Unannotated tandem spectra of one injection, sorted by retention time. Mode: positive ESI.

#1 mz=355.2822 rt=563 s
mzs = [355.2829, 353.1779, 337.2517, 335.3104, 222.0580];
intensities = [1.00, 0.04, 0.10, 0.03, 0.07];

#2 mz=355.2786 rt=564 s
mzs = [355.2811, 353.2288, 222.0430];
intensities = [1.00, 0.11, 0.18];

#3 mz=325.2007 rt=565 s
mzs = [323.3294, 323.1681, 323.1302, 314.0097, 307.2569, 305.1862, 268.1358, 261.8932, 249.1338, 231.2764, 175.1024, 161.0939, 142.0884, 124.0394];
intensities = [0.66, 0.49, 0.51, 0.26, 1.00, 0.82, 0.74, 0.89, 0.64, 0.38, 0.87, 0.85, 0.87, 0.80];

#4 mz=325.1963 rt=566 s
mzs = [325.1959, 323.1625, 309.2814, 309.1965, 307.2022, 269.1270, 263.1235, 261.8632, 257.0542, 238.9599, 233.1671, 165.0192, 163.1152];
intensities = [1.00, 0.09, 0.02, 0.08, 0.05, 0.04, 0.04, 0.06, 0.05, 0.04, 0.07, 0.05, 0.09];

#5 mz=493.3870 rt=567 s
mzs = [491.6848, 491.5117, 491.3812, 491.2791, 490.3411, 489.4256, 477.4214, 385.1955, 382.2634, 381.8010, 381.2692, 381.2341, 381.1841, 333.7032, 269.1719, 269.1369, 109.0731];
intensities = [0.07, 0.08, 0.18, 0.17, 0.08, 0.09, 0.22, 0.07, 0.49, 0.07, 1.00, 0.47, 0.20, 0.05, 0.20, 0.90, 0.17];

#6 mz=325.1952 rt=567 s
mzs = [325.1945, 323.1140, 309.2027, 93.0700];
intensities = [1.00, 0.08, 0.15, 0.12];

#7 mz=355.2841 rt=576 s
mzs = [355.2842, 317.2468, 309.1144, 222.0491];
intensities = [1.00, 0.07, 0.11, 0.09];

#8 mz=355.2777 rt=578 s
mzs = [355.2755, 353.2073, 337.1818, 181.0822];
intensities = [1.00, 0.08, 0.05, 0.02];

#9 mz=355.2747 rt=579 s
mzs = [353.2693, 353.1962, 353.1786, 299.2046, 279.1014, 237.1139, 229.1740, 224.1044, 222.0510, 163.0899];
intensities = [0.87, 0.98, 0.91, 0.60, 0.74, 0.51, 1.00, 0.72, 0.98, 0.98];

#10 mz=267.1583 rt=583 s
mzs = [250.1421, 249.1486, 229.1079];
intensities = [0.72, 0.76, 1.00];

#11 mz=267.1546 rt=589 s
mzs = [267.1581, 251.1816];
intensities = [1.00, 0.19];

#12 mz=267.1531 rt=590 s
mzs = [267.1537, 249.1426, 241.0973];
intensities = [1.00, 0.16, 0.15];

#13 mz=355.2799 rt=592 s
mzs = [355.2824, 353.2665, 353.2126, 353.1108, 353.0619, 255.7574, 218.9210];
intensities = [1.00, 0.04, 0.07, 0.06, 0.08, 0.01, 0.03];

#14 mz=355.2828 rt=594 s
mzs = [355.2835, 307.9289, 226.9343, 218.0835, 216.9257];
intensities = [1.00, 0.07, 0.04, 0.07, 0.05];

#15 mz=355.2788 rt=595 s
mzs = [319.1727, 288.0364, 269.8246, 222.0616];
intensities = [0.94, 0.83, 0.70, 1.00];

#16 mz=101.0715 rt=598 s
mzs = [101.0724];
intensities = [1.00];

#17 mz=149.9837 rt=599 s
mzs = [146.0251, 145.9910, 128.0201, 122.0204, 113.9638, 105.0378, 97.9716];
intensities = [0.74, 0.71, 1.00, 0.46, 0.84, 0.85, 0.59];

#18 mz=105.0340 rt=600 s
mzs = [105.0329, 99.0227];
intensities = [1.00, 0.05];

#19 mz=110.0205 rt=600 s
mzs = [107.8848, 107.0224, 104.0425, 99.9440, 99.0830, 99.0134, 98.8941, 98.0094, 91.9475, 90.9525, 90.0071, 87.0714, 87.0064];
intensities = [0.04, 0.17, 0.21, 0.11, 0.05, 0.64, 0.09, 0.20, 0.15, 0.25, 0.15, 0.05, 1.00];

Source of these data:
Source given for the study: environmental samples
Acquired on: maXis
Setting: temperate forest facility
Treatment: cadaver decomposition
Method: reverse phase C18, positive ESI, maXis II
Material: soil swab near human cadaver
Study: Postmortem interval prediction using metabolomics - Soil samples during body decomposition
